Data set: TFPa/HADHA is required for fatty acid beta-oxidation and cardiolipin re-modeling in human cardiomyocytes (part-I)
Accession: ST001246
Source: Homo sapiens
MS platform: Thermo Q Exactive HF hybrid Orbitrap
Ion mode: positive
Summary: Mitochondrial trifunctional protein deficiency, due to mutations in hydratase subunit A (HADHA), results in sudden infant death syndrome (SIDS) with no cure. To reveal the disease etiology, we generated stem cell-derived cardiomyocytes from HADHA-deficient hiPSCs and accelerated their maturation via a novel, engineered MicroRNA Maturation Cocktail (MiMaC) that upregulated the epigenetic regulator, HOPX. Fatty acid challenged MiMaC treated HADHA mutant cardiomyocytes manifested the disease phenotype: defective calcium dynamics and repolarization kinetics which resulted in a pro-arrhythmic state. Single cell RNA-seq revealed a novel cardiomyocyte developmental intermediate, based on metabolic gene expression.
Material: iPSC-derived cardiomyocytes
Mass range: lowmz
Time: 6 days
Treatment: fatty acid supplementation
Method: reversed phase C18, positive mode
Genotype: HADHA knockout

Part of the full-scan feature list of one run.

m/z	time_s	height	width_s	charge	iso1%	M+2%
352.248	270	4.6e5	24	1	27	-
764.544	270	4.5e5	3	1	36	-
842.590	270	3.9e5	3	1	69	-
124.087	270	3.7e5	13	-	-	-
769.498	270	3.0e5	3	1	43	-
816.576	270	2.8e5	3	-	-	-
363.290	270	2.8e5	2	-	-	-
900.602	270	2.2e5	4	-	-	-
325.220	271	1.0e6	23	-	-	-
771.515	271	7.2e5	3	1	38	-
1046.659	271	6.5e5	3	1	56	19
159.011	271	6.1e5	108	-	-	-
1024.677	271	3.8e5	3	1	56	-
793.495	271	2.8e5	3	1	70	-
847.546	271	2.3e5	2	-	-	-
338.233	271	2.3e5	7	-	-	-
385.346	271	2.9e5	2	-	-	-
445.368	271	2.2e5	6	-	-	-
259.147	271	1.9e5	8	-	-	-
196.159	272	1.9e5	22	-	-	-
690.544	272	2.2e5	3	1	24	-
627.535	273	6.7e5	4	1	42	-
887.565	273	3.3e5	3	1	45	-
768.517	273	2.3e5	4	-	-	-
872.538	273	2.1e5	2	1	88	-
768.554	273	1.8e6	4	1	50	16
195.639	273	1.0e6	3	2	17	-
904.591	273	7.8e5	4	1	61	9
850.252	273	7.5e5	4	1	80	52
195.645	273	6.1e5	3	2	21	-
195.889	273	4.8e5	3	-	-	-
805.052	273	4.7e5	2	-	-	-
862.509	273	4.6e5	3	1	54	49
909.546	273	3.1e5	4	1	47	-
195.895	273	3.0e5	3	-	-	-
573.536	273	2.8e5	5	1	48	-
198.177	273	2.7e5	6	-	-	-
217.089	274	7.1e5	47	-	-	-
144.175	274	4.6e5	87	-	-	-
1181.752	274	4.3e5	4	1	75	-
138.091	274	2.5e5	21	-	-	-
160.023	274	4.3e5	33	-	-	-
214.105	274	4.0e5	9	-	-	-
214.071	274	2.4e5	14	-	-	-
214.954	274	2.1e5	3	-	-	-
213.231	274	2.1e5	4	-	-	-
469.365	274	2.1e5	3	-	-	-
447.383	274	2.5e6	4	1	35	6
820.522	274	4.5e5	3	-	-	-
819.511	274	3.8e5	2	-	-	-
788.626	274	3.2e5	3	1	28	-
826.606	274	2.5e5	4	-	-	-
142.004	274	2.1e5	5	-	-	-
797.529	275	1.7e6	3	1	46	15
718.538	275	7.5e5	6	1	32	-
772.547	275	5.8e5	3	1	40	-
130.161	275	3.7e5	36	-	-	-
740.559	275	3.3e5	3	-	-	-
871.569	275	2.0e5	3	-	-	-
734.569	275	2.7e5	5	1	59	-
738.509	276	9.8e5	4	-	-	-
760.585	276	3.9e5	3	-	-	-
741.561	276	2.0e5	2	-	-	-
219.047	277	5.2e5	33	-	-	-
216.094	277	7.8e5	104	-	-	-
726.939	277	4.8e5	3	-	-	-
176.141	277	2.6e6	3	-	-	-
736.584	277	2.4e6	4	1	54	-
764.522	277	2.3e6	10	1	53	24
176.146	277	1.7e6	3	-	-	-
125.000	277	9.1e5	3	-	-	-
189.135	277	8.6e5	4	-	-	-
681.322	277	6.9e5	3	-	-	-
176.392	277	6.2e5	3	-	-	-
739.507	277	6.2e5	3	-	-	-
189.140	277	5.6e5	3	-	-	-
189.386	277	4.6e5	3	-	-	-
1066.347	277	4.1e5	3	2	72	-
176.397	277	4.1e5	3	-	-	-
703.916	277	3.9e5	3	-	-	-
189.391	277	2.8e5	3	-	-	-
778.536	278	1.5e6	8	-	-	-
1076.842	278	9.8e5	3	2	102	-
878.575	278	6.0e5	3	-	-	-
343.285	278	5.1e5	3	-	-	-
722.548	278	3.9e5	4	2	109	-
1103.828	278	2.1e5	3	-	-	-
726.060	278	7.9e5	4	-	-	-
752.521	278	3.7e5	7	-	-	-
879.578	279	2.9e5	3	-	-	-
601.519	280	6.7e5	4	1	42	-
551.503	280	6.6e5	4	1	50	-
721.586	280	5.9e5	5	1	42	-
341.305	280	2.2e5	3	-	-	-
861.550	280	1.9e5	3	-	-	-
214.080	280	1.0e6	4	-	-	-
779.540	281	6.2e5	8	-	-	-
135.084	281	4.5e5	6	-	-	-
437.345	281	2.8e5	2	-	-	-
258.097	281	2.3e5	8	-	-	-
714.542	281	1.9e5	3	-	-	-
804.551	281	1.3e6	3	1	46	-
828.554	281	1.1e6	3	1	46	-
753.524	281	3.4e5	7	1	52	-
767.537	281	2.2e5	2	-	-	-
214.954	281	1.9e5	4	-	-	-
413.266	282	5.5e5	8	-	-	-
830.566	282	7.6e5	4	-	-	-
744.494	282	4.1e5	4	-	-	-
796.508	282	3.4e5	3	-	-	-
717.529	282	7.3e5	3	2	105	-
142.004	282	2.1e5	2	-	-	-
930.606	283	7.2e5	3	1	48	-
653.550	283	5.3e5	3	1	57	-
819.594	283	4.0e5	3	-	-	-
786.477	283	3.9e5	3	-	-	-
913.581	283	2.4e5	2	-	-	-
338.232	283	2.2e5	8	-	-	-
176.636	283	2.4e6	3	2	12	-
176.882	283	1.5e6	3	-	-	-
762.601	283	1.5e6	3	1	48	-
740.558	283	1.1e6	4	1	51	-
752.577	283	1.0e6	3	-	-	-
176.887	283	9.9e5	3	-	-	-
478.389	283	8.7e5	9	-	-	-
718.536	283	6.7e5	4	1	21	-
729.021	283	6.5e5	3	-	-	-
831.570	283	4.6e5	4	-	-	-
304.208	283	4.0e5	2	-	-	-
745.497	283	2.7e5	3	-	-	-
191.070	284	5.2e5	4	-	-	-
194.118	284	4.6e5	2	-	-	-
740.047	284	3.5e5	2	-	-	-
740.522	284	2.6e6	5	1	51	15
236.167	284	9.0e5	5	-	-	-
365.305	284	6.4e5	3	-	-	-
337.274	284	4.7e5	4	-	-	-
711.736	284	4.0e5	2	-	-	-
661.528	284	2.5e6	2	1	42	-
812.544	284	2.4e6	3	1	42	19
770.569	284	1.9e6	6	1	44	-
716.564	284	1.1e6	3	1	45	-
786.529	284	9.8e5	5	1	51	-
736.512	284	9.3e5	3	-	-	-
182.394	284	8.1e5	2	-	-	-
818.591	284	8.1e5	5	-	-	-
738.547	284	6.8e5	2	-	-	-
811.594	284	5.4e5	4	-	-	-
802.597	284	5.3e5	3	-	-	-
823.546	284	5.3e5	2	-	-	-
797.529	284	5.3e5	2	-	-	-
182.399	284	5.1e5	2	-	-	-
801.565	284	5.0e5	4	-	-	-
772.527	284	4.8e5	3	-	-	-
798.562	284	4.3e5	3	-	-	-
182.645	284	3.5e5	2	-	-	-
698.557	284	3.4e5	2	-	-	-
816.588	284	3.2e5	5	-	-	-
747.601	284	3.1e5	3	-	-	-
182.650	284	2.3e5	3	-	-	-
790.538	285	1.3e6	3	1	49	-
858.526	285	8.5e5	3	-	-	-
678.544	285	4.8e5	3	1	36	-
386.378	285	3.7e5	2	-	-	-
393.290	285	3.1e5	8	-	-	-
810.624	285	2.9e5	2	-	-	-
301.141	285	2.1e6	7	1	20	-
714.507	285	1.4e6	2	1	53	-
216.094	285	5.5e5	2	-	-	-
688.492	286	8.6e5	2	1	23	-
200.074	286	4.7e5	3	-	-	-
160.023	286	4.0e5	3	-	-	-
352.248	286	3.9e5	8	-	-	-
187.057	286	3.7e5	4	-	-	-
242.121	286	2.2e5	3	-	-	-
131.162	286	2.0e6	40	-	-	-
325.220	286	9.5e5	8	-	-	-
744.553	286	9.1e5	5	-	-	-
206.089	286	6.4e5	11	-	-	-
728.559	286	5.6e5	3	-	-	-
129.102	286	5.5e5	11	-	-	-
187.062	286	5.5e5	8	-	-	-
587.551	286	4.6e5	2	-	-	-
772.575	286	2.9e5	5	-	-	-
183.386	287	1.5e6	8	-	-	-
436.342	287	1.4e6	6	-	-	-
380.279	287	1.1e6	9	1	37	-
367.267	287	6.6e5	3	-	-	-
209.081	287	5.9e5	5	-	-	-
738.027	287	5.1e5	2	-	-	-
492.405	287	4.7e5	3	-	-	-
757.380	287	3.8e5	3	-	-	-
812.617	287	3.3e5	3	-	-	-
445.368	287	3.0e5	4	-	-	-
183.140	287	2.4e6	7	-	-	-
727.143	287	5.3e5	2	-	-	-
752.561	287	4.5e5	2	-	-	-
183.641	287	2.5e5	3	-	-	-
788.616	287	2.0e5	2	-	-	-
216.095	287	5.0e5	5	-	-	-
